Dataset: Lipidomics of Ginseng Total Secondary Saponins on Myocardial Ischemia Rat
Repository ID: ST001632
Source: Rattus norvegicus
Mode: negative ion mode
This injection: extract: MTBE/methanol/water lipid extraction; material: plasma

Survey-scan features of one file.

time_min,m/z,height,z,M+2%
9.19,610.269,1.9e4,3,-
9.19,610.472,1.9e4,1,-
9.19,610.229,1.7e4,3,-
9.20,611.395,1.8e4,-,-
9.22,610.372,1.0e7,1,4
9.23,656.378,3.5e5,1,6
9.23,1175.703,1.9e5,1,13
9.25,1175.748,9.0e5,1,24
9.25,628.366,2.2e4,-,-
9.31,594.378,6.7e4,-,-
9.31,627.363,6.1e4,-,-
9.32,600.344,5.2e4,1,28
9.32,611.353,3.7e4,1,-
9.32,740.331,2.8e4,-,-
9.34,678.360,2.3e5,1,6
9.34,611.364,5.7e4,-,-
9.39,746.348,1.9e4,1,-
9.42,554.383,2.6e4,1,-
9.53,892.609,2.6e4,1,-
9.55,655.474,6.1e4,1,11
9.57,582.379,1.1e5,1,5
9.64,624.388,2.6e5,1,5
9.64,692.376,1.9e4,1,-
9.66,882.625,2.3e4,1,-
9.68,607.474,9.5e4,1,8
9.68,868.609,2.0e4,1,18
9.73,713.474,3.0e4,1,31
9.73,583.474,2.4e4,1,-
9.75,740.493,5.6e4,1,7
9.75,723.503,4.9e4,1,11
9.75,836.588,3.5e4,1,10
9.75,559.474,3.3e4,1,-
9.75,853.578,3.3e4,1,13
9.75,826.559,2.1e4,1,30
9.99,681.297,2.4e4,1,-
10.01,596.394,9.1e4,1,4
10.04,638.404,1.2e5,1,7
10.12,622.409,4.0e4,1,-
10.17,740.493,6.9e4,1,9
10.17,713.474,3.8e4,1,35
10.17,853.578,3.3e4,1,13
10.17,826.559,2.4e4,1,26
10.19,465.305,1.3e5,1,4
10.19,533.292,2.3e4,1,-
10.26,758.403,3.2e4,1,-
10.28,844.402,1.8e4,1,-
10.30,776.413,1.0e5,1,14
10.30,582.415,2.9e4,1,-
10.30,766.385,2.8e4,1,30
10.30,793.404,2.2e4,1,12
10.37,563.505,2.5e4,1,-
10.44,536.342,6.3e4,1,4
10.46,760.419,2.1e5,1,11
10.46,750.390,1.4e5,1,29
10.46,777.409,7.9e4,1,11
10.46,828.407,5.7e4,1,13
10.46,714.413,1.9e4,1,-
10.55,744.423,2.7e6,1,11
10.55,734.394,5.7e5,1,31
10.55,761.414,1.8e5,1,11
10.55,812.412,1.2e5,1,11
10.55,698.419,8.8e4,1,10
10.55,783.435,2.5e4,1,16
10.70,551.360,2.6e4,1,-
10.74,666.436,1.9e4,1,-
10.75,624.425,6.7e4,1,5
10.83,650.441,6.2e4,1,6
10.94,740.493,5.1e4,1,9
10.94,853.578,2.1e4,1,11
10.94,744.424,1.6e4,1,9
10.97,772.455,1.9e4,1,-
11.25,862.487,2.4e4,1,14
11.26,579.391,2.2e5,1,6
11.26,625.396,4.5e4,1,-
11.26,780.504,1.9e4,1,-
11.26,647.378,1.7e4,1,-
11.32,605.407,1.6e4,1,-
11.37,652.456,7.4e4,1,7
11.41,655.160,3.2e4,1,22
11.41,678.472,2.1e4,1,-
11.54,828.518,4.2e4,1,14
11.54,564.345,2.1e4,1,-
11.57,732.519,1.7e4,1,-
11.61,761.546,1.6e4,1,-
11.68,719.535,3.8e4,1,9
11.70,857.520,2.8e4,1,-
11.70,531.351,2.2e4,1,-
11.72,607.422,1.8e5,1,7
11.72,826.559,6.3e4,1,29
11.72,675.410,2.7e4,1,6
11.72,653.428,2.5e4,1,-
11.72,768.496,1.7e4,1,34
11.74,745.550,4.9e5,1,8
11.74,735.522,6.3e4,1,33
11.76,740.493,8.4e4,1,8
11.76,853.578,5.7e4,1,12
11.76,813.538,4.9e4,1,10
11.76,762.541,2.7e4,1,-
11.79,881.520,8.9e4,1,18
11.79,713.474,6.4e4,1,31
11.81,898.561,7.8e4,1,17
11.83,848.546,2.6e4,1,-
11.90,857.517,1.5e6,1,12
11.90,925.507,6.3e4,1,15
11.90,428.759,4.4e4,2,-
11.92,733.551,7.1e4,1,10
11.92,774.530,4.5e4,1,9
11.94,874.560,4.2e5,1,13
11.94,833.518,4.2e5,1,12
11.94,732.483,6.0e4,1,10
11.94,901.506,3.3e4,1,-
11.94,942.548,2.0e4,1,-
11.95,883.534,2.6e5,1,14
11.97,824.545,5.9e4,1,-
11.97,847.597,1.7e4,1,-
11.99,800.545,1.6e5,1,9
11.99,918.549,4.9e4,1,15
12.01,719.488,2.3e5,1,9
12.01,859.535,1.8e5,1,-
12.01,852.567,1.5e5,-,-
12.01,729.179,1.2e5,1,36
12.01,758.499,7.4e4,1,11
12.01,763.562,2.4e4,-,-
12.01,425.782,2.3e4,-,-
12.01,867.551,2.2e4,1,-
12.01,840.532,2.1e4,1,25
12.01,850.513,1.7e4,-,-
12.04,826.560,9.9e5,1,10
12.04,745.503,8.6e4,1,-
12.04,894.549,4.8e4,1,-
12.04,413.280,3.0e4,2,-
12.04,843.552,1.6e4,-,-
12.06,871.535,5.1e5,1,12
12.06,762.530,1.8e5,1,9
12.08,909.551,3.4e5,1,-
12.08,847.535,2.5e4,1,-
12.08,812.545,1.9e4,1,-
12.08,771.519,1.7e4,-,-
12.09,747.565,2.1e6,1,8
12.09,850.560,1.4e6,1,-
12.09,796.514,1.5e5,1,-
12.09,425.280,4.9e4,-,-
12.09,815.554,4.8e4,1,-
12.09,788.545,3.4e4,-,-
12.09,746.496,1.9e4,-,-
12.09,737.537,1.9e4,-,-
12.09,764.557,1.8e4,-,-
12.11,885.549,4.6e6,1,12
12.12,861.550,2.1e5,1,-
12.12,442.775,1.2e5,2,-
12.16,760.513,3.6e6,1,8
12.17,748.497,5.9e4,1,-
12.17,816.509,2.7e4,-,-
12.17,747.234,1.6e4,2,-
12.19,748.539,3.7e4,-,-
12.19,748.451,2.8e4,1,-
12.19,760.488,2.8e4,1,42
12.19,876.577,2.6e4,-,-
12.19,760.545,2.6e4,1,-
12.19,760.468,2.3e4,1,-
12.19,747.241,2.2e4,2,-
12.19,747.770,2.0e4,2,-
12.19,747.784,1.9e4,2,-
12.19,748.664,1.7e4,-,-
12.19,760.453,1.7e4,1,-
12.19,747.224,1.6e4,2,-
12.19,747.267,1.6e4,2,-
12.19,748.376,1.6e4,3,-
12.20,747.517,1.6e7,1,9
12.20,810.514,5.8e4,1,-
12.20,748.478,4.3e4,1,-
12.20,748.590,3.4e4,-,-
12.20,747.279,2.1e4,3,-
12.20,747.811,2.0e4,2,-
12.20,747.174,2.0e4,2,-
12.20,747.149,1.9e4,1,-
12.20,747.839,1.8e4,1,-
12.20,747.257,1.8e4,2,-
12.20,747.755,1.7e4,2,-
12.20,747.824,1.6e4,2,-
12.20,747.190,1.6e4,2,-
12.20,747.872,1.6e4,3,-
12.22,748.631,2.1e4,-,-
12.22,747.207,1.8e4,2,-
12.23,747.654,3.4e4,1,-
12.23,747.734,2.0e4,2,-
12.25,826.561,1.1e6,1,11
12.25,815.506,5.5e4,-,-
12.25,758.534,2.1e4,-,-
12.25,748.719,1.6e4,-,-
12.25,747.861,1.6e4,2,-
12.26,413.280,3.4e4,-,-
12.26,749.583,1.7e4,-,-
12.31,802.560,4.8e6,1,9
12.31,401.280,1.5e5,2,-
12.31,852.577,1.1e5,1,12
12.31,401.285,4.1e4,-,-
12.31,760.494,2.6e4,-,-
12.31,870.549,2.4e4,-,-
12.31,792.532,1.8e4,1,-
12.35,761.582,5.0e4,1,-
12.35,862.597,1.6e4,-,-
12.37,828.577,3.9e5,1,13
12.39,760.468,1.6e4,1,-
12.40,746.514,2.9e4,-,-
12.40,760.546,2.2e4,1,-
12.40,764.526,2.0e4,-,-
12.40,760.559,2.0e4,1,-
12.42,714.509,4.1e4,1,-
12.42,761.500,2.7e4,1,-
12.43,810.566,8.9e4,1,-
12.43,840.576,7.9e4,1,-
12.43,828.501,3.7e4,1,11
12.43,772.529,2.1e4,1,53
12.45,812.582,2.3e5,1,11
12.45,786.530,7.8e4,1,11
12.45,851.629,2.7e4,1,-
12.45,836.583,2.1e4,-,-
12.46,878.591,2.6e6,1,14
12.46,439.296,8.5e4,2,-
12.46,946.581,5.0e4,1,-
12.46,868.564,2.8e4,1,-
12.46,439.302,2.1e4,2,-
12.48,816.577,1.9e5,1,14
12.48,904.608,2.6e4,-,-
12.48,895.583,2.2e4,1,-
12.50,803.197,1.8e5,1,34
12.50,838.598,1.6e5,1,14
12.50,887.567,5.9e4,1,17
12.50,786.566,2.3e4,1,-
12.51,752.524,8.4e4,1,-
12.51,788.582,6.9e4,1,8
12.51,913.583,4.3e4,1,16
12.53,778.560,8.4e5,1,10
12.53,775.597,5.0e5,1,10
12.53,722.514,7.9e4,1,-
12.53,702.509,6.2e4,1,-
12.53,846.548,2.8e4,-,-
12.53,842.593,2.4e4,1,38
12.54,790.540,3.8e4,1,-
12.54,801.613,3.0e4,1,-
12.54,814.598,2.2e4,1,-
12.54,761.535,1.6e4,1,-
12.56,804.576,1.2e6,1,11
12.56,880.609,2.1e5,1,19
12.56,402.288,4.9e4,2,-
12.56,872.564,4.5e4,1,-
12.56,794.547,1.7e4,-,-
12.58,922.580,8.7e4,1,19
12.58,844.564,5.6e4,1,34
12.58,827.630,5.0e4,1,-
12.58,871.583,3.5e4,1,-
12.59,854.591,6.0e6,1,13
12.59,427.296,1.7e5,2,-
12.59,427.302,5.1e4,2,-
12.59,855.545,3.7e4,1,-
12.61,805.559,2.0e4,-,-
12.62,582.511,4.0e4,1,-
12.64,690.509,2.7e5,1,8
12.64,898.580,7.6e4,1,-
12.64,853.644,7.2e4,-,-
12.64,820.563,4.5e4,1,-
12.64,847.583,2.5e4,-,-
12.66,830.591,5.0e6,1,10
12.66,415.296,1.4e5,2,-
12.66,415.301,4.4e4,2,-
12.69,840.613,2.5e4,-,-
12.72,766.540,6.4e4,1,-
12.72,786.566,5.3e4,1,-
12.73,775.549,2.8e4,1,-
12.77,716.523,1.1e7,1,9
12.78,742.540,1.3e5,1,12
12.78,764.582,2.0e4,1,-
12.80,790.598,8.0e4,1,-
12.80,840.613,3.2e4,1,-
12.81,856.609,1.7e5,1,14
12.81,882.624,9.9e4,1,17
12.81,844.608,8.3e4,1,15
12.83,776.561,2.7e4,1,-
12.84,784.512,1.6e5,1,11
12.84,779.520,4.6e4,1,-
12.84,816.613,2.4e4,1,-
12.84,800.486,1.7e4,-,-
12.86,806.592,1.0e6,1,10
12.86,750.545,1.4e5,1,10
12.86,403.296,3.2e4,-,-
12.88,874.580,3.4e4,1,-
12.88,752.562,3.3e4,1,-
12.88,823.583,2.0e4,-,-
12.88,796.564,1.6e4,-,-
12.89,832.607,1.5e6,1,11
12.89,416.304,5.5e4,2,-
12.89,822.580,2.3e4,-,-
12.89,908.640,1.6e4,1,-
12.91,829.644,5.3e5,1,14
12.91,877.216,4.1e5,1,45
12.91,803.629,1.7e5,1,11
12.91,900.596,6.4e4,1,-
12.91,978.682,2.5e4,1,-
12.91,849.598,1.9e4,-,-
12.91,414.822,1.9e4,2,-
12.91,871.616,1.7e4,1,-
12.92,858.623,2.8e5,1,14
12.92,427.830,9.7e4,2,-
12.92,726.545,3.6e4,1,-
12.92,427.835,2.8e4,2,-
12.94,855.659,3.2e6,1,12
12.94,845.631,6.3e4,1,15
12.96,923.648,1.3e5,1,17
12.96,872.651,4.5e4,1,12
12.96,897.632,3.8e4,1,16
12.96,728.561,1.6e4,1,-
12.97,884.640,4.2e4,1,-
12.99,760.514,5.9e4,1,-
13.01,744.556,7.7e4,1,10
13.01,853.577,1.6e4,-,-
13.02,747.519,1.1e5,1,-
13.02,910.656,3.5e4,1,-
13.02,740.494,3.0e4,-,-
13.02,820.607,2.8e4,1,14
13.02,852.657,2.8e4,1,-
13.02,831.662,2.4e4,1,-
13.02,803.579,1.9e4,-,-
13.04,826.559,3.6e4,1,22
13.04,802.561,2.4e4,-,-
13.04,866.629,2.0e4,1,-
13.06,778.576,9.7e4,1,9
13.06,875.687,7.6e4,1,16
13.06,842.628,3.0e4,1,-
13.06,846.622,2.9e4,1,-
13.06,792.613,2.4e4,1,-
13.07,817.644,7.9e4,1,14
13.07,894.659,1.9e4,1,-
13.09,869.676,4.8e4,1,16
13.09,868.644,4.6e4,1,19
13.09,872.637,1.6e4,1,-
13.11,843.659,6.7e5,1,13
13.11,911.647,7.7e4,1,15
13.11,833.631,3.4e4,1,10
13.11,860.651,3.3e4,1,27
13.11,421.830,2.4e4,2,-
13.11,920.676,1.7e4,1,-
13.12,804.592,2.7e4,-,-
13.14,872.684,5.1e4,1,17
13.14,806.608,1.6e4,1,12
13.16,834.623,2.4e5,1,12
13.16,860.638,1.2e5,1,13
13.16,902.611,3.2e4,1,16
13.18,428.837,6.5e4,-,-
13.18,780.592,5.3e4,1,14
13.18,936.671,2.9e4,1,-
13.18,910.655,2.1e4,-,-
13.21,874.666,1.1e5,1,15
13.22,857.674,6.4e6,1,14
13.22,925.663,2.6e5,1,14
13.22,428.838,1.8e5,2,-
13.22,831.640,5.5e4,1,11
13.22,428.843,5.4e4,2,-
13.22,896.687,2.5e4,1,-
13.22,858.717,2.2e4,1,-
13.24,847.647,1.0e5,1,33
13.24,870.659,3.6e4,1,-
13.24,912.671,3.0e4,1,-
13.24,754.577,1.7e4,1,-
13.26,831.660,8.6e5,1,13
13.26,899.647,8.4e4,1,-
13.26,886.655,4.0e4,1,-
13.26,941.637,2.7e4,1,-
13.26,821.632,2.3e4,-,-
13.26,415.830,2.2e4,2,-
13.26,756.593,2.1e4,1,-
13.27,883.691,4.3e4,1,-
13.29,951.235,5.5e5,1,63
13.29,934.691,1.0e5,1,20
13.30,854.673,1.0e5,1,14
13.30,690.605,7.1e4,1,-
13.30,993.651,2.3e4,1,-
13.30,915.635,2.0e4,1,-
13.32,828.658,6.2e4,1,15
13.34,853.577,1.6e4,-,-
13.34,901.654,1.6e4,1,-
13.35,859.695,7.4e4,1,21
13.35,806.608,2.2e4,1,-
13.35,833.678,2.1e4,1,15
13.35,830.593,1.7e4,-,-
13.37,896.674,1.7e4,1,-
13.39,808.624,2.8e4,1,-
13.39,877.702,2.3e4,1,-
13.40,845.675,2.1e6,1,12
13.40,871.691,2.4e5,1,15
13.40,913.663,2.1e5,1,17
13.40,422.838,6.4e4,2,-
13.40,903.634,2.9e4,1,22
13.40,900.670,2.5e4,1,-
13.40,939.678,2.4e4,1,16
13.40,422.843,1.8e4,2,-
13.40,930.656,1.7e4,1,24
13.42,862.666,7.7e4,1,14
13.42,835.647,6.6e4,1,27
13.42,884.687,2.4e4,1,-
